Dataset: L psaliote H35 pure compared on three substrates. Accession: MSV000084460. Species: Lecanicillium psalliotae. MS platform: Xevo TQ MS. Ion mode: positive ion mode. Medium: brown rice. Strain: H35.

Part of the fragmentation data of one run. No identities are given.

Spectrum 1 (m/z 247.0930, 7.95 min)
Mz 81.072 Int 124, Mz 119.091 Int 94, Mz 129.069 Int 90, Mz 155.082 Int 92, Mz 155.091 Int 102, Mz 157.100 Int 321, Mz 179.085 Int 140, Mz 181.098 Int 588, Mz 192.088 Int 177, Mz 193.106 Int 144, Mz 194.108 Int 130, Mz 195.107 Int 140, Mz 195.116 Int 329, Mz 195.829 Int 154, Mz 203.092 Int 90, Mz 203.870 Int 100, Mz 207.123 Int 217, Mz 208.120 Int 261, Mz 216.086 Int 86, Mz 217.102 Int 411, Mz 218.105 Int 167, Mz 218.119 Int 120, Mz 219.113 Int 485, Mz 220.126 Int 170, Mz 221.136 Int 167, Mz 230.109 Int 157, Mz 232.124 Int 999, Mz 233.130 Int 411, Mz 234.140 Int 315, Mz 245.130 Int 94

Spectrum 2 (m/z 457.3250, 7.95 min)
Mz 132.052 Int 107, Mz 137.134 Int 135, Mz 142.075 Int 128, Mz 208.123 Int 135, Mz 213.157 Int 103, Mz 219.077 Int 234, Mz 239.142 Int 135, Mz 245.154 Int 103, Mz 246.160 Int 394, Mz 257.215 Int 89, Mz 266.159 Int 92, Mz 267.167 Int 185, Mz 268.185 Int 444, Mz 279.181 Int 85, Mz 283.167 Int 149, Mz 288.147 Int 107, Mz 300.193 Int 92, Mz 347.137 Int 181, Mz 363.311 Int 252, Mz 371.236 Int 199, Mz 372.217 Int 99, Mz 374.290 Int 154, Mz 389.308 Int 99, Mz 391.296 Int 167, Mz 392.305 Int 999, Mz 393.316 Int 108, Mz 395.323 Int 107, Mz 397.321 Int 273, Mz 399.094 Int 188, Mz 411.293 Int 99, Mz 412.381 Int 89, Mz 425.339 Int 217, Mz 426.303 Int 114, Mz 439.317 Int 192, Mz 440.328 Int 710, Mz 457.329 Int 939

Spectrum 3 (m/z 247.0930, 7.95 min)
Mz 95.082 Int 45, Mz 128.068 Int 87, Mz 152.068 Int 73, Mz 155.088 Int 310, Mz 157.094 Int 112, Mz 157.104 Int 412, Mz 162.136 Int 50, Mz 179.091 Int 56, Mz 180.094 Int 44, Mz 193.100 Int 276, Mz 196.120 Int 50, Mz 197.136 Int 78, Mz 202.092 Int 108, Mz 203.085 Int 59, Mz 205.101 Int 544, Mz 206.110 Int 108, Mz 207.123 Int 290, Mz 207.182 Int 61, Mz 207.243 Int 128, Mz 208.116 Int 84, Mz 209.093 Int 50, Mz 217.099 Int 567, Mz 218.036 Int 263, Mz 218.107 Int 83, Mz 219.113 Int 249, Mz 219.126 Int 46, Mz 220.127 Int 70, Mz 221.094 Int 49, Mz 221.133 Int 262, Mz 221.148 Int 51, Mz 232.122 Int 999, Mz 233.130 Int 483, Mz 234.141 Int 95, Mz 234.958 Int 67, Mz 242.846 Int 59, Mz 245.130 Int 117

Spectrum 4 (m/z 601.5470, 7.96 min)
Mz 79.048 Int 221, Mz 83.087 Int 276, Mz 97.104 Int 223, Mz 107.083 Int 270, Mz 133.107 Int 351, Mz 153.124 Int 198, Mz 163.146 Int 432, Mz 183.122 Int 225, Mz 223.136 Int 216, Mz 246.225 Int 162, Mz 251.182 Int 432, Mz 263.226 Int 216, Mz 293.236 Int 270, Mz 305.281 Int 198, Mz 321.242 Int 999, Mz 321.270 Int 216, Mz 337.275 Int 180, Mz 347.048 Int 189, Mz 359.345 Int 243, Mz 379.121 Int 162, Mz 380.298 Int 351, Mz 435.355 Int 360, Mz 445.438 Int 189, Mz 469.208 Int 198, Mz 476.164 Int 171, Mz 480.255 Int 180, Mz 499.306 Int 270, Mz 531.472 Int 342, Mz 542.379 Int 189, Mz 545.346 Int 216, Mz 545.479 Int 189, Mz 555.296 Int 216, Mz 558.159 Int 567, Mz 559.373 Int 297, Mz 563.323 Int 171, Mz 590.851 Int 639

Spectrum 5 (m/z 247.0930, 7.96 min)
Mz 77.037 Int 44, Mz 155.088 Int 151, Mz 157.099 Int 259, Mz 167.091 Int 37, Mz 179.091 Int 76, Mz 180.090 Int 46, Mz 181.096 Int 115, Mz 181.108 Int 173, Mz 192.081 Int 37, Mz 192.094 Int 45, Mz 195.111 Int 50, Mz 202.079 Int 48, Mz 203.085 Int 39, Mz 205.102 Int 244, Mz 207.113 Int 268, Mz 208.056 Int 46, Mz 208.120 Int 149, Mz 209.130 Int 357, Mz 217.097 Int 211, Mz 217.108 Int 221, Mz 218.100 Int 216, Mz 218.112 Int 37, Mz 219.117 Int 582, Mz 220.124 Int 61, Mz 220.206 Int 96, Mz 221.131 Int 184, Mz 221.190 Int 55, Mz 223.143 Int 55, Mz 230.110 Int 61, Mz 232.107 Int 300, Mz 232.124 Int 999, Mz 233.132 Int 122, Mz 234.137 Int 334, Mz 237.164 Int 68, Mz 242.834 Int 50, Mz 245.126 Int 166

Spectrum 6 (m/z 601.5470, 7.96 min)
Mz 67.055 Int 532, Mz 81.070 Int 413, Mz 81.893 Int 250, Mz 87.040 Int 467, Mz 149.129 Int 326, Mz 177.052 Int 532, Mz 177.168 Int 250, Mz 185.139 Int 195, Mz 247.248 Int 771, Mz 265.245 Int 999, Mz 269.227 Int 434, Mz 280.174 Int 315, Mz 285.305 Int 445, Mz 295.204 Int 261, Mz 309.129 Int 293, Mz 321.247 Int 999, Mz 349.316 Int 271, Mz 395.337 Int 326, Mz 430.415 Int 206, Mz 444.180 Int 282, Mz 495.809 Int 282, Mz 516.304 Int 217, Mz 527.481 Int 348, Mz 536.507 Int 217, Mz 540.414 Int 206, Mz 549.159 Int 358, Mz 559.353 Int 423, Mz 560.481 Int 217, Mz 563.325 Int 391, Mz 573.301 Int 423, Mz 583.496 Int 304, Mz 584.442 Int 326

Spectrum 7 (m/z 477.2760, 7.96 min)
Mz 67.052 Int 55, Mz 209.114 Int 60, Mz 213.096 Int 88, Mz 224.203 Int 99, Mz 227.109 Int 49, Mz 255.168 Int 113, Mz 285.191 Int 64, Mz 293.153 Int 49, Mz 309.112 Int 53, Mz 313.189 Int 71, Mz 326.113 Int 117, Mz 327.068 Int 53, Mz 343.209 Int 102, Mz 344.214 Int 74, Mz 352.201 Int 45, Mz 355.092 Int 64, Mz 371.232 Int 53, Mz 399.237 Int 74, Mz 413.280 Int 470, Mz 414.283 Int 999, Mz 415.291 Int 226, Mz 435.333 Int 106, Mz 439.195 Int 138, Mz 442.325 Int 56, Mz 448.235 Int 60, Mz 462.397 Int 74

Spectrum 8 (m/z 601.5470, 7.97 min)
Mz 67.057 Int 694, Mz 107.086 Int 457, Mz 121.098 Int 914, Mz 135.113 Int 390, Mz 149.134 Int 694, Mz 235.176 Int 542, Mz 237.218 Int 491, Mz 245.224 Int 542, Mz 254.240 Int 390, Mz 263.237 Int 779, Mz 265.232 Int 503, Mz 265.252 Int 444, Mz 265.267 Int 543, Mz 266.254 Int 830, Mz 303.237 Int 999, Mz 321.244 Int 356, Mz 373.295 Int 762, Mz 386.383 Int 610, Mz 403.336 Int 372, Mz 413.340 Int 339, Mz 417.411 Int 677, Mz 440.220 Int 575, Mz 460.337 Int 491, Mz 473.310 Int 491, Mz 494.175 Int 356, Mz 505.257 Int 372, Mz 521.107 Int 965, Mz 541.358 Int 390, Mz 545.496 Int 660, Mz 546.518 Int 982, Mz 549.317 Int 356, Mz 559.344 Int 643, Mz 559.372 Int 356, Mz 560.513 Int 508, Mz 563.284 Int 440, Mz 583.344 Int 457

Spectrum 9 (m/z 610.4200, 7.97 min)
Mz 83.088 Int 22, Mz 107.085 Int 25, Mz 123.112 Int 54, Mz 125.131 Int 132, Mz 130.103 Int 20, Mz 135.111 Int 20, Mz 173.138 Int 23, Mz 176.151 Int 20, Mz 183.117 Int 26, Mz 195.117 Int 25, Mz 197.133 Int 28, Mz 211.140 Int 39, Mz 217.044 Int 26, Mz 217.056 Int 41, Mz 234.074 Int 673, Mz 234.161 Int 23, Mz 234.244 Int 22, Mz 235.078 Int 38, Mz 237.152 Int 30, Mz 241.193 Int 22, Mz 251.169 Int 45, Mz 251.182 Int 184, Mz 253.196 Int 95, Mz 269.231 Int 21, Mz 279.208 Int 22, Mz 293.224 Int 168, Mz 294.228 Int 23, Mz 307.241 Int 43, Mz 335.279 Int 27, Mz 373.260 Int 34, Mz 377.321 Int 999, Mz 378.323 Int 232, Mz 379.318 Int 39, Mz 394.879 Int 45, Mz 415.308 Int 41, Mz 595.495 Int 31

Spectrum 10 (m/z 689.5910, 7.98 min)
Mz 353.235 Int 71, Mz 353.267 Int 999, Mz 354.270 Int 169, Mz 409.288 Int 169, Mz 411.308 Int 86, Mz 439.231 Int 223, Mz 669.544 Int 95, Mz 687.583 Int 74

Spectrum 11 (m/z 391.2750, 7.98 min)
Mz 107.087 Int 207, Mz 141.088 Int 182, Mz 173.101 Int 212, Mz 183.117 Int 797, Mz 185.133 Int 322, Mz 195.115 Int 265, Mz 197.125 Int 166, Mz 198.124 Int 220, Mz 209.132 Int 307, Mz 211.151 Int 999, Mz 212.152 Int 204, Mz 213.158 Int 167, Mz 233.142 Int 167, Mz 237.135 Int 250, Mz 237.163 Int 178, Mz 239.148 Int 204, Mz 241.162 Int 284, Mz 247.151 Int 553, Mz 249.169 Int 343, Mz 251.172 Int 250, Mz 253.163 Int 223, Mz 265.153 Int 536, Mz 266.163 Int 728, Mz 266.175 Int 211, Mz 267.171 Int 853, Mz 267.186 Int 244, Mz 268.175 Int 170, Mz 268.187 Int 197, Mz 281.184 Int 326, Mz 291.224 Int 301, Mz 293.222 Int 325, Mz 303.216 Int 288, Mz 323.253 Int 212, Mz 373.297 Int 280, Mz 375.299 Int 231, Mz 377.323 Int 576

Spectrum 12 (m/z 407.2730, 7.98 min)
Mz 117.071 Int 199, Mz 119.051 Int 311, Mz 135.079 Int 210, Mz 137.097 Int 240, Mz 145.104 Int 235, Mz 147.107 Int 383, Mz 149.134 Int 332, Mz 157.098 Int 348, Mz 159.122 Int 288, Mz 169.101 Int 461, Mz 195.120 Int 245, Mz 199.108 Int 572, Mz 211.145 Int 593, Mz 215.138 Int 245, Mz 215.151 Int 210, Mz 217.196 Int 230, Mz 239.140 Int 373, Mz 245.152 Int 235, Mz 251.153 Int 490, Mz 255.210 Int 240, Mz 264.137 Int 312, Mz 265.139 Int 216, Mz 265.159 Int 627, Mz 269.187 Int 210, Mz 273.245 Int 220, Mz 283.169 Int 461, Mz 284.175 Int 409, Mz 291.211 Int 220, Mz 298.187 Int 286, Mz 305.181 Int 230, Mz 353.276 Int 343, Mz 365.286 Int 220, Mz 376.311 Int 276, Mz 389.285 Int 511, Mz 390.327 Int 281, Mz 391.294 Int 999

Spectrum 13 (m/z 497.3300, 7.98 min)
Mz 149.097 Int 85, Mz 170.109 Int 37, Mz 172.117 Int 73, Mz 174.079 Int 159, Mz 234.098 Int 44, Mz 236.144 Int 166, Mz 236.154 Int 145, Mz 255.186 Int 59, Mz 283.173 Int 49, Mz 353.236 Int 59, Mz 365.280 Int 44, Mz 388.876 Int 32, Mz 441.321 Int 41, Mz 457.294 Int 37, Mz 458.315 Int 44, Mz 459.308 Int 49, Mz 466.130 Int 63, Mz 467.301 Int 119, Mz 479.355 Int 49, Mz 480.367 Int 999, Mz 481.279 Int 78, Mz 481.364 Int 405, Mz 481.395 Int 82, Mz 482.362 Int 132, Mz 482.393 Int 144, Mz 483.391 Int 32

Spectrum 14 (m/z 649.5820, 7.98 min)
Mz 69.070 Int 51, Mz 119.084 Int 39, Mz 125.135 Int 33, Mz 155.073 Int 37, Mz 175.141 Int 26, Mz 183.115 Int 73, Mz 234.054 Int 40, Mz 234.075 Int 571, Mz 235.078 Int 98, Mz 251.175 Int 108, Mz 252.173 Int 27, Mz 253.178 Int 28, Mz 253.192 Int 75, Mz 254.194 Int 25, Mz 261.236 Int 23, Mz 269.223 Int 36, Mz 279.210 Int 30, Mz 281.232 Int 38, Mz 283.237 Int 37, Mz 283.249 Int 27, Mz 293.228 Int 175, Mz 294.224 Int 28, Mz 337.273 Int 59, Mz 369.290 Int 26, Mz 377.319 Int 999, Mz 378.321 Int 235, Mz 379.337 Int 26, Mz 495.256 Int 35, Mz 497.277 Int 49, Mz 543.478 Int 20, Mz 551.327 Int 24, Mz 608.362 Int 30, Mz 610.390 Int 463, Mz 611.220 Int 24, Mz 611.367 Int 127, Mz 611.395 Int 231

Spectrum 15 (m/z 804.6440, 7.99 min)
Mz 86.097 Int 19, Mz 146.980 Int 45, Mz 319.266 Int 27, Mz 322.194 Int 29, Mz 428.169 Int 15, Mz 428.243 Int 27, Mz 465.249 Int 37, Mz 467.243 Int 27, Mz 467.297 Int 15, Mz 502.320 Int 15, Mz 524.310 Int 33, Mz 599.497 Int 145, Mz 599.520 Int 50, Mz 600.512 Int 44, Mz 601.504 Int 61, Mz 601.534 Int 18, Mz 613.514 Int 25, Mz 621.445 Int 57, Mz 621.484 Int 999, Mz 622.490 Int 561, Mz 622.847 Int 21, Mz 623.496 Int 609, Mz 624.485 Int 62, Mz 624.508 Int 113, Mz 625.503 Int 17, Mz 645.419 Int 27, Mz 657.476 Int 44, Mz 723.509 Int 15, Mz 733.356 Int 14, Mz 745.477 Int 659, Mz 746.479 Int 423, Mz 747.489 Int 399, Mz 747.687 Int 17, Mz 748.489 Int 127, Mz 762.375 Int 26, Mz 787.340 Int 14

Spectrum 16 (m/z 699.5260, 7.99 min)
Mz 193.126 Int 198, Mz 216.106 Int 183, Mz 276.175 Int 145, Mz 304.123 Int 137, Mz 323.745 Int 152, Mz 324.017 Int 137, Mz 324.100 Int 252, Mz 359.255 Int 274, Mz 362.228 Int 206, Mz 377.318 Int 419, Mz 540.414 Int 168, Mz 555.122 Int 168, Mz 556.370 Int 145, Mz 601.420 Int 152, Mz 612.206 Int 404, Mz 614.370 Int 366, Mz 626.208 Int 137, Mz 637.343 Int 564, Mz 637.495 Int 403, Mz 638.493 Int 999, Mz 639.355 Int 152, Mz 639.484 Int 282, Mz 656.664 Int 496, Mz 657.206 Int 183, Mz 658.398 Int 860, Mz 659.423 Int 175, Mz 667.343 Int 168, Mz 680.435 Int 267, Mz 681.359 Int 496, Mz 684.131 Int 145, Mz 699.532 Int 209

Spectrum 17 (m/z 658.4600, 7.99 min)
Mz 83.086 Int 50, Mz 149.126 Int 46, Mz 173.104 Int 41, Mz 177.157 Int 40, Mz 196.124 Int 46, Mz 202.161 Int 34, Mz 251.173 Int 51, Mz 251.188 Int 57, Mz 252.188 Int 51, Mz 253.197 Int 91, Mz 254.193 Int 42, Mz 263.101 Int 47, Mz 265.062 Int 39, Mz 282.092 Int 999, Mz 282.108 Int 265, Mz 283.093 Int 125, Mz 283.112 Int 31, Mz 284.089 Int 32, Mz 293.223 Int 55, Mz 293.239 Int 53, Mz 294.238 Int 28, Mz 362.275 Int 28, Mz 377.323 Int 465, Mz 378.304 Int 66, Mz 378.319 Int 100, Mz 379.246 Int 63, Mz 379.330 Int 47, Mz 426.164 Int 65, Mz 445.307 Int 40, Mz 469.312 Int 73, Mz 514.215 Int 27, Mz 553.468 Int 51, Mz 553.529 Int 136, Mz 598.463 Int 109, Mz 643.446 Int 33, Mz 644.352 Int 34

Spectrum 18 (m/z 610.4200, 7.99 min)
Mz 55.056 Int 10, Mz 69.070 Int 16, Mz 83.083 Int 41, Mz 97.096 Int 13, Mz 111.118 Int 11, Mz 157.098 Int 23, Mz 171.117 Int 11, Mz 183.114 Int 74, Mz 217.046 Int 17, Mz 225.155 Int 10, Mz 228.193 Int 16, Mz 234.074 Int 471, Mz 235.076 Int 30, Mz 237.165 Int 10, Mz 239.182 Int 17, Mz 251.179 Int 154, Mz 252.185 Int 49, Mz 253.196 Int 98, Mz 254.200 Int 14, Mz 265.187 Int 13, Mz 269.225 Int 12, Mz 271.250 Int 10, Mz 283.237 Int 35, Mz 283.251 Int 16, Mz 293.224 Int 129, Mz 294.225 Int 46, Mz 297.253 Int 21, Mz 297.268 Int 13, Mz 307.238 Int 18, Mz 377.124 Int 11, Mz 377.320 Int 999, Mz 378.324 Int 267, Mz 379.324 Int 42, Mz 577.356 Int 12

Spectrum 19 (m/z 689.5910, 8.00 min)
Mz 111.046 Int 169, Mz 353.263 Int 999, Mz 354.273 Int 186, Mz 409.277 Int 129, Mz 409.295 Int 327, Mz 410.301 Int 110

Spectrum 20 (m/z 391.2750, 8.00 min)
Mz 69.069 Int 999, Mz 107.087 Int 197, Mz 109.100 Int 277, Mz 132.059 Int 299, Mz 150.100 Int 175, Mz 174.098 Int 875, Mz 187.151 Int 290, Mz 195.112 Int 503, Mz 196.123 Int 562, Mz 199.149 Int 423, Mz 207.108 Int 241, Mz 211.145 Int 467, Mz 213.121 Int 326, Mz 213.167 Int 175, Mz 215.148 Int 204, Mz 223.147 Int 219, Mz 236.163 Int 284, Mz 237.158 Int 343, Mz 247.146 Int 314, Mz 255.174 Int 387, Mz 264.152 Int 299, Mz 265.162 Int 934, Mz 266.177 Int 222, Mz 268.183 Int 685, Mz 268.255 Int 503, Mz 293.221 Int 238, Mz 310.239 Int 196, Mz 311.225 Int 335, Mz 311.241 Int 918, Mz 311.277 Int 190, Mz 335.265 Int 423, Mz 373.288 Int 664, Mz 374.294 Int 562, Mz 376.256 Int 262, Mz 376.303 Int 481, Mz 377.323 Int 707

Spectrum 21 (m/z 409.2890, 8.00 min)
Mz 83.085 Int 496, Mz 117.068 Int 254, Mz 131.101 Int 197, Mz 135.080 Int 423, Mz 161.101 Int 313, Mz 175.115 Int 299, Mz 187.115 Int 590, Mz 189.091 Int 437, Mz 209.130 Int 627, Mz 211.144 Int 273, Mz 212.150 Int 204, Mz 213.131 Int 335, Mz 215.141 Int 802, Mz 223.146 Int 372, Mz 224.157 Int 670, Mz 225.149 Int 277, Mz 239.183 Int 233, Mz 247.144 Int 248, Mz 250.164 Int 641, Mz 253.170 Int 383, Mz 255.177 Int 437, Mz 267.170 Int 270, Mz 267.189 Int 765, Mz 269.192 Int 299, Mz 283.156 Int 372, Mz 284.168 Int 999, Mz 285.168 Int 480, Mz 285.190 Int 756, Mz 297.220 Int 233, Mz 303.236 Int 219, Mz 325.285 Int 386, Mz 346.695 Int 204, Mz 355.288 Int 328, Mz 376.296 Int 306, Mz 384.336 Int 313, Mz 391.299 Int 248

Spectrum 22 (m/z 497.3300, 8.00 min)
Mz 144.103 Int 146, Mz 147.118 Int 41, Mz 157.094 Int 61, Mz 163.079 Int 87, Mz 179.142 Int 45, Mz 200.127 Int 42, Mz 236.147 Int 802, Mz 241.137 Int 37, Mz 264.091 Int 56, Mz 283.179 Int 39, Mz 285.223 Int 39, Mz 321.239 Int 67, Mz 331.157 Int 93, Mz 368.120 Int 73, Mz 373.211 Int 48, Mz 373.293 Int 45, Mz 384.135 Int 51, Mz 385.141 Int 56, Mz 391.322 Int 39, Mz 397.129 Int 51, Mz 417.061 Int 48, Mz 425.342 Int 37, Mz 438.304 Int 42, Mz 452.316 Int 62, Mz 457.388 Int 39, Mz 458.330 Int 45, Mz 479.289 Int 298, Mz 480.324 Int 105, Mz 480.363 Int 999, Mz 480.398 Int 106, Mz 481.223 Int 67, Mz 481.376 Int 234, Mz 482.368 Int 64, Mz 482.384 Int 101, Mz 483.371 Int 67, Mz 497.326 Int 689

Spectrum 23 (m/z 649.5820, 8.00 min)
Mz 83.086 Int 16, Mz 125.132 Int 72, Mz 157.112 Int 25, Mz 161.130 Int 21, Mz 188.153 Int 23, Mz 197.132 Int 28, Mz 217.045 Int 16, Mz 225.165 Int 23, Mz 234.073 Int 445, Mz 235.072 Int 77, Mz 236.081 Int 20, Mz 245.227 Int 31, Mz 251.181 Int 188, Mz 252.177 Int 24, Mz 252.197 Int 23, Mz 253.193 Int 95, Mz 270.236 Int 23, Mz 272.196 Int 44, Mz 283.245 Int 47, Mz 293.228 Int 107, Mz 294.224 Int 21, Mz 295.237 Int 18, Mz 297.270 Int 23, Mz 337.266 Int 19, Mz 351.291 Int 18, Mz 377.319 Int 999, Mz 378.304 Int 53, Mz 378.320 Int 192, Mz 379.335 Int 19, Mz 495.271 Int 32, Mz 599.481 Int 17, Mz 610.384 Int 427, Mz 611.391 Int 183, Mz 617.520 Int 39, Mz 618.512 Int 19, Mz 619.576 Int 19

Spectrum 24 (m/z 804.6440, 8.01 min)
Mz 86.097 Int 15, Mz 146.982 Int 83, Mz 213.166 Int 26, Mz 263.235 Int 31, Mz 427.132 Int 16, Mz 428.124 Int 21, Mz 430.103 Int 41, Mz 434.311 Int 15, Mz 465.229 Int 38, Mz 465.254 Int 16, Mz 468.251 Int 16, Mz 524.305 Int 18, Mz 599.508 Int 75, Mz 600.504 Int 92, Mz 601.519 Int 107, Mz 602.516 Int 50, Mz 621.485 Int 999, Mz 621.747 Int 20, Mz 622.444 Int 28, Mz 622.490 Int 429, Mz 622.714 Int 15, Mz 623.502 Int 563, Mz 624.497 Int 66, Mz 644.419 Int 14, Mz 644.523 Int 16, Mz 722.298 Int 22, Mz 745.419 Int 18, Mz 745.477 Int 507, Mz 746.424 Int 16, Mz 746.481 Int 189, Mz 747.486 Int 365, Mz 748.498 Int 59, Mz 749.024 Int 18, Mz 761.467 Int 22, Mz 790.420 Int 15, Mz 802.369 Int 20

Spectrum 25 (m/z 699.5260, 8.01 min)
Mz 133.063 Int 93, Mz 224.152 Int 105, Mz 233.042 Int 99, Mz 246.230 Int 99, Mz 264.239 Int 445, Mz 276.089 Int 122, Mz 282.086 Int 98, Mz 282.098 Int 186, Mz 293.195 Int 105, Mz 294.317 Int 94, Mz 370.065 Int 88, Mz 378.331 Int 228, Mz 387.189 Int 111, Mz 403.237 Int 105, Mz 419.146 Int 263, Mz 461.122 Int 462, Mz 483.466 Int 211, Mz 496.235 Int 99, Mz 539.343 Int 105, Mz 556.480 Int 176, Mz 563.256 Int 140, Mz 584.388 Int 123, Mz 615.345 Int 263, Mz 638.462 Int 444, Mz 638.487 Int 999, Mz 639.502 Int 99, Mz 652.355 Int 129, Mz 653.382 Int 94, Mz 655.295 Int 170, Mz 658.407 Int 201, Mz 659.381 Int 99, Mz 659.413 Int 105, Mz 660.365 Int 269, Mz 663.475 Int 105, Mz 665.447 Int 105, Mz 699.531 Int 254

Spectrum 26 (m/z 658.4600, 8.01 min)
Mz 169.101 Int 46, Mz 177.098 Int 30, Mz 177.169 Int 22, Mz 251.177 Int 33, Mz 253.194 Int 114, Mz 262.256 Int 27, Mz 263.093 Int 49, Mz 282.095 Int 999, Mz 283.100 Int 48, Mz 283.251 Int 44, Mz 293.226 Int 49, Mz 313.274 Int 76, Mz 375.104 Int 29, Mz 377.307 Int 179, Mz 377.327 Int 245, Mz 378.317 Int 38, Mz 381.388 Int 110, Mz 383.338 Int 35, Mz 401.321 Int 30, Mz 442.266 Int 30, Mz 482.121 Int 22, Mz 484.306 Int 26, Mz 484.357 Int 60, Mz 511.368 Int 23, Mz 524.320 Int 33, Mz 545.341 Int 29, Mz 569.325 Int 24, Mz 598.480 Int 41, Mz 603.295 Int 23, Mz 603.395 Int 24, Mz 616.385 Int 37, Mz 617.452 Int 196, Mz 628.278 Int 95, Mz 641.481 Int 44, Mz 656.461 Int 42, Mz 656.503 Int 23

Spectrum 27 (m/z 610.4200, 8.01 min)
Mz 69.070 Int 35, Mz 81.072 Int 43, Mz 125.133 Int 31, Mz 145.105 Int 26, Mz 147.120 Int 32, Mz 157.102 Int 63, Mz 162.137 Int 25, Mz 163.140 Int 30, Mz 177.118 Int 25, Mz 177.162 Int 29, Mz 183.114 Int 27, Mz 195.112 Int 40, Mz 209.131 Int 41, Mz 211.151 Int 35, Mz 234.072 Int 773, Mz 235.082 Int 50, Mz 251.167 Int 53, Mz 251.180 Int 261, Mz 252.178 Int 53, Mz 252.194 Int 43, Mz 253.195 Int 147, Mz 279.208 Int 61, Mz 281.228 Int 52, Mz 283.241 Int 25, Mz 293.228 Int 166, Mz 294.229 Int 50, Mz 295.238 Int 40, Mz 307.244 Int 35, Mz 321.271 Int 31, Mz 355.066 Int 28, Mz 377.320 Int 999, Mz 378.324 Int 384, Mz 379.324 Int 58, Mz 379.338 Int 23, Mz 569.316 Int 69, Mz 610.424 Int 58

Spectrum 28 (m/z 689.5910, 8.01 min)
Mz 303.085 Int 124, Mz 353.269 Int 999, Mz 354.260 Int 179, Mz 354.276 Int 130, Mz 409.293 Int 729, Mz 525.186 Int 183

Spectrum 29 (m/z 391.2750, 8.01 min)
Mz 69.074 Int 279, Mz 157.100 Int 415, Mz 161.127 Int 288, Mz 163.147 Int 356, Mz 168.102 Int 279, Mz 173.097 Int 406, Mz 173.131 Int 635, Mz 181.098 Int 330, Mz 191.186 Int 313, Mz 207.119 Int 576, Mz 209.129 Int 686, Mz 211.139 Int 585, Mz 211.156 Int 362, Mz 223.151 Int 288, Mz 225.151 Int 279, Mz 237.168 Int 398, Mz 241.199 Int 313, Mz 247.155 Int 373, Mz 248.156 Int 745, Mz 251.170 Int 322, Mz 253.161 Int 517, Mz 265.160 Int 466, Mz 265.197 Int 381, Mz 266.167 Int 356, Mz 267.174 Int 386, Mz 268.183 Int 533, Mz 269.186 Int 669, Mz 292.204 Int 296, Mz 297.245 Int 305, Mz 305.197 Int 423, Mz 307.248 Int 418, Mz 311.241 Int 432, Mz 363.296 Int 288, Mz 366.289 Int 305, Mz 374.283 Int 432, Mz 377.324 Int 999

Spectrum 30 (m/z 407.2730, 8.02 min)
Mz 95.083 Int 495, Mz 107.082 Int 417, Mz 120.086 Int 269, Mz 145.092 Int 356, Mz 147.119 Int 313, Mz 161.130 Int 695, Mz 175.118 Int 252, Mz 185.094 Int 278, Mz 187.072 Int 514, Mz 191.173 Int 374, Mz 203.178 Int 295, Mz 209.135 Int 356, Mz 215.181 Int 313, Mz 221.141 Int 252, Mz 223.147 Int 287, Mz 227.138 Int 269, Mz 235.152 Int 426, Mz 250.169 Int 426, Mz 251.174 Int 556, Mz 255.167 Int 365, Mz 265.167 Int 625, Mz 267.182 Int 359, Mz 280.224 Int 339, Mz 281.161 Int 504, Mz 285.179 Int 410, Mz 285.192 Int 827, Mz 295.211 Int 304, Mz 321.224 Int 460, Mz 325.211 Int 547, Mz 337.283 Int 999, Mz 351.222 Int 304, Mz 353.287 Int 417, Mz 354.237 Int 295, Mz 374.299 Int 269, Mz 389.302 Int 434, Mz 395.301 Int 721

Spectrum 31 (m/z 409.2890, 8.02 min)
Mz 121.054 Int 999, Mz 135.118 Int 593, Mz 136.122 Int 198, Mz 143.083 Int 284, Mz 145.100 Int 580, Mz 159.119 Int 401, Mz 160.128 Int 176, Mz 161.093 Int 565, Mz 173.135 Int 154, Mz 174.100 Int 165, Mz 175.110 Int 302, Mz 179.185 Int 154, Mz 207.141 Int 269, Mz 211.146 Int 181, Mz 213.127 Int 175, Mz 215.139 Int 274, Mz 228.142 Int 428, Mz 237.163 Int 159, Mz 253.194 Int 329, Mz 255.176 Int 220, Mz 265.191 Int 181, Mz 267.175 Int 516, Mz 269.191 Int 317, Mz 269.203 Int 323, Mz 283.133 Int 691, Mz 284.169 Int 280, Mz 285.185 Int 159, Mz 287.210 Int 198, Mz 335.291 Int 307, Mz 341.258 Int 373, Mz 363.299 Int 157, Mz 363.314 Int 161, Mz 380.298 Int 724, Mz 391.292 Int 198, Mz 393.308 Int 365, Mz 395.291 Int 552

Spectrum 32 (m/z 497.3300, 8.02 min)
Mz 83.090 Int 118, Mz 95.087 Int 151, Mz 142.120 Int 138, Mz 211.153 Int 92, Mz 236.150 Int 945, Mz 249.159 Int 92, Mz 285.227 Int 92, Mz 372.161 Int 85, Mz 418.817 Int 151, Mz 426.144 Int 85, Mz 436.322 Int 92, Mz 453.344 Int 105, Mz 456.327 Int 131, Mz 459.353 Int 361, Mz 478.333 Int 197, Mz 480.367 Int 999, Mz 481.358 Int 158, Mz 481.381 Int 203, Mz 482.380 Int 282, Mz 483.399 Int 105, Mz 497.323 Int 87

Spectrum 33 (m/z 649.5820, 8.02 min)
Mz 81.067 Int 86, Mz 109.101 Int 101, Mz 131.087 Int 63, Mz 147.119 Int 119, Mz 176.147 Int 41, Mz 225.153 Int 40, Mz 234.071 Int 330, Mz 235.239 Int 69, Mz 251.179 Int 47, Mz 251.196 Int 36, Mz 253.188 Int 69, Mz 274.138 Int 44, Mz 291.211 Int 69, Mz 293.227 Int 79, Mz 294.227 Int 42, Mz 335.267 Int 66, Mz 337.256 Int 36, Mz 337.271 Int 160, Mz 339.288 Int 46, Mz 355.296 Int 40, Mz 377.320 Int 999, Mz 378.312 Int 194, Mz 378.326 Int 59, Mz 484.284 Int 38, Mz 491.357 Int 90, Mz 495.273 Int 174, Mz 496.261 Int 38, Mz 512.381 Int 40, Mz 608.375 Int 54, Mz 610.376 Int 375, Mz 611.384 Int 157, Mz 612.321 Int 46, Mz 616.569 Int 47, Mz 617.506 Int 77, Mz 618.519 Int 113, Mz 633.375 Int 38

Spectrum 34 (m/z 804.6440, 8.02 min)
Mz 123.119 Int 36, Mz 133.101 Int 43, Mz 146.977 Int 39, Mz 285.178 Int 64, Mz 303.160 Int 39, Mz 358.240 Int 31, Mz 384.155 Int 51, Mz 385.128 Int 41, Mz 393.088 Int 38, Mz 398.305 Int 54, Mz 410.114 Int 51, Mz 410.135 Int 74, Mz 427.148 Int 123, Mz 432.250 Int 75, Mz 501.360 Int 31, Mz 524.333 Int 138, Mz 547.296 Int 52, Mz 549.346 Int 43, Mz 557.254 Int 89, Mz 563.672 Int 82, Mz 599.494 Int 158, Mz 621.484 Int 999, Mz 622.487 Int 400, Mz 623.492 Int 323, Mz 624.113 Int 33, Mz 624.519 Int 62, Mz 745.449 Int 185, Mz 745.475 Int 546, Mz 746.471 Int 221, Mz 746.502 Int 71, Mz 746.529 Int 53, Mz 747.479 Int 376, Mz 748.498 Int 153, Mz 764.449 Int 30, Mz 765.451 Int 33, Mz 773.388 Int 51

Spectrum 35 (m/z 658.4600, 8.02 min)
Mz 135.114 Int 120, Mz 152.993 Int 131, Mz 155.806 Int 241, Mz 183.122 Int 88, Mz 228.142 Int 110, Mz 236.097 Int 88, Mz 251.169 Int 208, Mz 259.239 Int 137, Mz 262.252 Int 99, Mz 281.106 Int 153, Mz 282.087 Int 999, Mz 282.097 Int 538, Mz 283.102 Int 378, Mz 311.170 Int 99, Mz 330.226 Int 131, Mz 343.181 Int 115, Mz 357.362 Int 131, Mz 360.262 Int 99, Mz 377.321 Int 230, Mz 378.325 Int 662, Mz 380.252 Int 104, Mz 436.269 Int 137, Mz 485.251 Int 131, Mz 500.313 Int 93, Mz 538.191 Int 142, Mz 542.319 Int 537, Mz 561.400 Int 400, Mz 595.441 Int 126, Mz 612.348 Int 230, Mz 617.377 Int 131, Mz 621.362 Int 246, Mz 621.390 Int 110, Mz 626.357 Int 186, Mz 629.372 Int 110, Mz 641.499 Int 115, Mz 658.459 Int 217

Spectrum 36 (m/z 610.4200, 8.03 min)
Mz 69.061 Int 120, Mz 89.059 Int 81, Mz 156.096 Int 93, Mz 220.070 Int 83, Mz 233.216 Int 81, Mz 234.065 Int 500, Mz 234.083 Int 228, Mz 235.071 Int 67, Mz 235.083 Int 66, Mz 245.216 Int 105, Mz 251.183 Int 144, Mz 253.192 Int 249, Mz 254.193 Int 61, Mz 281.057 Int 54, Mz 293.225 Int 132, Mz 313.269 Int 164, Mz 377.303 Int 148, Mz 377.324 Int 999, Mz 378.322 Int 98, Mz 378.339 Int 168, Mz 417.268 Int 93, Mz 423.373 Int 95, Mz 445.365 Int 64, Mz 450.081 Int 78, Mz 451.225 Int 56, Mz 466.286 Int 98, Mz 484.259 Int 193, Mz 499.335 Int 59, Mz 501.324 Int 78, Mz 559.354 Int 64, Mz 569.485 Int 61, Mz 569.766 Int 90, Mz 571.344 Int 68, Mz 575.482 Int 403, Mz 581.398 Int 81, Mz 584.307 Int 71

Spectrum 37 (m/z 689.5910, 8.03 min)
Mz 337.271 Int 98, Mz 353.266 Int 999, Mz 354.269 Int 225, Mz 377.306 Int 90, Mz 409.286 Int 323, Mz 409.304 Int 88, Mz 410.299 Int 127, Mz 687.581 Int 88, Mz 689.592 Int 101

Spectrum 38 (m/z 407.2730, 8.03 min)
Mz 109.103 Int 364, Mz 119.083 Int 297, Mz 163.158 Int 286, Mz 189.089 Int 434, Mz 205.114 Int 253, Mz 205.190 Int 259, Mz 209.129 Int 253, Mz 220.122 Int 259, Mz 227.139 Int 329, Mz 231.138 Int 405, Mz 237.171 Int 253, Mz 239.142 Int 449, Mz 241.121 Int 803, Mz 245.146 Int 392, Mz 257.222 Int 379, Mz 265.159 Int 999, Mz 267.169 Int 402, Mz 267.184 Int 350, Mz 267.210 Int 266, Mz 281.160 Int 417, Mz 282.202 Int 266, Mz 284.179 Int 354, Mz 285.177 Int 392, Mz 301.211 Int 523, Mz 305.231 Int 367, Mz 315.226 Int 259, Mz 333.258 Int 259, Mz 335.271 Int 259, Mz 353.282 Int 794, Mz 367.263 Int 259, Mz 375.289 Int 424, Mz 379.310 Int 294, Mz 391.303 Int 525, Mz 393.342 Int 523, Mz 395.286 Int 275, Mz 407.277 Int 719

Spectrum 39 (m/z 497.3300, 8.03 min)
Mz 144.107 Int 184, Mz 213.161 Int 98, Mz 222.137 Int 999, Mz 227.140 Int 104, Mz 229.120 Int 92, Mz 236.136 Int 780, Mz 236.149 Int 650, Mz 236.162 Int 212, Mz 237.156 Int 172, Mz 275.109 Int 147, Mz 291.204 Int 86, Mz 294.246 Int 172, Mz 302.160 Int 92, Mz 318.097 Int 86, Mz 328.079 Int 98, Mz 344.352 Int 104, Mz 355.005 Int 92, Mz 391.326 Int 86, Mz 454.320 Int 100, Mz 454.346 Int 80, Mz 458.341 Int 86, Mz 459.286 Int 86, Mz 459.325 Int 92, Mz 460.298 Int 116, Mz 478.329 Int 178, Mz 480.132 Int 153, Mz 480.357 Int 239, Mz 480.382 Int 527, Mz 481.307 Int 147, Mz 481.354 Int 116, Mz 481.389 Int 104, Mz 482.367 Int 169, Mz 482.390 Int 199

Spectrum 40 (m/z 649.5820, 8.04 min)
Mz 71.047 Int 106, Mz 81.071 Int 205, Mz 105.069 Int 106, Mz 133.098 Int 215, Mz 138.096 Int 106, Mz 149.129 Int 104, Mz 157.107 Int 106, Mz 175.147 Int 158, Mz 199.130 Int 120, Mz 234.073 Int 146, Mz 241.222 Int 123, Mz 245.226 Int 98, Mz 269.218 Int 104, Mz 289.290 Int 210, Mz 295.263 Int 229, Mz 337.271 Int 490, Mz 338.279 Int 229, Mz 339.274 Int 101, Mz 351.292 Int 286, Mz 355.281 Int 104, Mz 356.283 Int 117, Mz 377.319 Int 999, Mz 463.327 Int 139, Mz 482.239 Int 104, Mz 495.263 Int 120, Mz 496.273 Int 117, Mz 551.330 Int 134, Mz 552.333 Int 221, Mz 599.515 Int 97, Mz 607.378 Int 96, Mz 610.354 Int 182, Mz 611.378 Int 277, Mz 617.500 Int 304, Mz 617.518 Int 558, Mz 618.518 Int 125, Mz 632.528 Int 224
